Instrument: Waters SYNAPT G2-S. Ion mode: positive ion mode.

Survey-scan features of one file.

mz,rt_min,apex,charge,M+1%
212.068,4.98,1.6e3,-,-
780.148,4.98,6.7e2,-,-
242.077,4.98,5.5e2,-,-
457.898,4.98,5.5e2,-,-
174.113,4.98,5.5e2,-,-
514.531,4.99,1.1e3,1,52
781.146,4.99,5.9e2,1,67
137.070,4.99,4.0e2,-,-
240.268,5.01,8.3e2,-,-
268.299,5.01,6.0e2,-,-
684.201,5.01,5.4e2,-,-
216.032,5.01,4.1e2,-,-
182.058,5.03,1.7e3,-,-
527.876,5.03,7.6e2,-,-
705.130,5.03,5.3e2,1,56
284.330,5.03,4.2e2,-,-
471.067,5.04,1.6e3,-,-
779.148,5.04,1.1e3,-,-
239.139,5.04,8.6e2,-,-
486.502,5.04,6.7e2,-,-
458.470,5.06,1.0e3,-,-
427.135,5.06,8.9e2,1,29
205.998,5.06,8.3e2,-,-
125.025,5.06,5.6e2,-,-
511.899,5.06,5.6e2,-,-
199.108,5.06,5.1e2,-,-
509.022,5.06,5.0e2,-,-
182.079,5.06,3.8e2,-,-
366.901,5.08,1.3e3,-,-
185.959,5.08,8.3e2,-,-
348.929,5.08,8.3e2,-,-
205.997,5.08,8.2e2,-,-
527.871,5.08,8.0e2,-,-
758.224,5.08,4.3e2,-,-
262.164,5.10,1.8e3,1,15
145.049,5.10,1.8e3,-,-
325.138,5.10,8.1e2,-,-
206.101,5.10,6.1e2,-,-
781.155,5.10,4.7e2,-,-
310.965,5.10,4.3e2,-,-
706.131,5.10,4.2e2,-,-
144.102,5.11,1.9e3,1,12
241.154,5.11,1.6e3,1,10
273.076,5.11,1.5e3,-,-
228.145,5.11,1.0e3,-,-
143.030,5.11,9.3e2,-,-
188.128,5.11,7.4e2,-,-
255.066,5.11,6.4e2,-,-
208.022,5.11,5.3e2,-,-
212.076,5.11,4.7e2,-,-
459.475,5.11,4.2e2,-,-
271.139,5.11,4.1e2,-,-
487.061,5.11,4.1e2,-,-
213.098,5.14,1.9e3,-,-
248.148,5.14,1.4e3,1,15
163.977,5.14,8.6e2,-,-
227.043,5.14,8.5e2,-,-
758.218,5.14,4.6e2,-,-
326.946,5.14,4.5e2,-,-
473.931,5.14,4.1e2,-,-
108.011,5.16,1.9e3,-,-
414.003,5.16,1.3e3,1,14
273.005,5.16,1.0e3,1,21
163.969,5.16,8.5e2,-,-
539.018,5.16,7.9e2,-,-
128.017,5.16,7.1e2,-,-
451.962,5.16,5.3e2,-,-
431.095,5.16,4.9e2,-,-
337.088,5.16,4.6e2,-,-
212.103,5.16,4.4e2,-,-
228.054,5.16,4.3e2,-,-
225.009,5.16,4.2e2,-,-
254.101,5.16,4.0e2,-,-
142.034,5.16,4.0e2,-,-
127.039,5.16,3.9e2,-,-
398.020,5.18,7.8e2,-,-
469.053,5.18,5.0e2,-,-
451.957,5.18,4.5e2,-,-
189.018,5.19,1.1e3,-,-
288.984,5.19,9.9e2,-,-
705.379,5.19,7.5e2,1,28
376.049,5.19,4.4e2,-,-
147.991,5.19,4.3e2,-,-
127.025,5.19,3.9e2,-,-
130.050,5.21,6.9e2,-,-
125.026,5.21,5.3e2,-,-
685.203,5.21,3.8e2,-,-
165.054,5.23,9.8e2,-,-
311.159,5.23,9.6e2,-,-
285.155,5.23,8.6e2,-,-
211.068,5.24,1.1e3,-,-
262.980,5.26,1.6e3,-,-
349.964,5.26,9.4e2,-,-
514.532,5.26,9.0e2,-,-
316.982,5.26,7.1e2,-,-
249.024,5.26,6.6e2,-,-
276.092,5.26,4.5e2,-,-
190.023,5.26,4.0e2,-,-
300.944,5.26,3.8e2,-,-
120.966,5.28,1.5e3,-,-
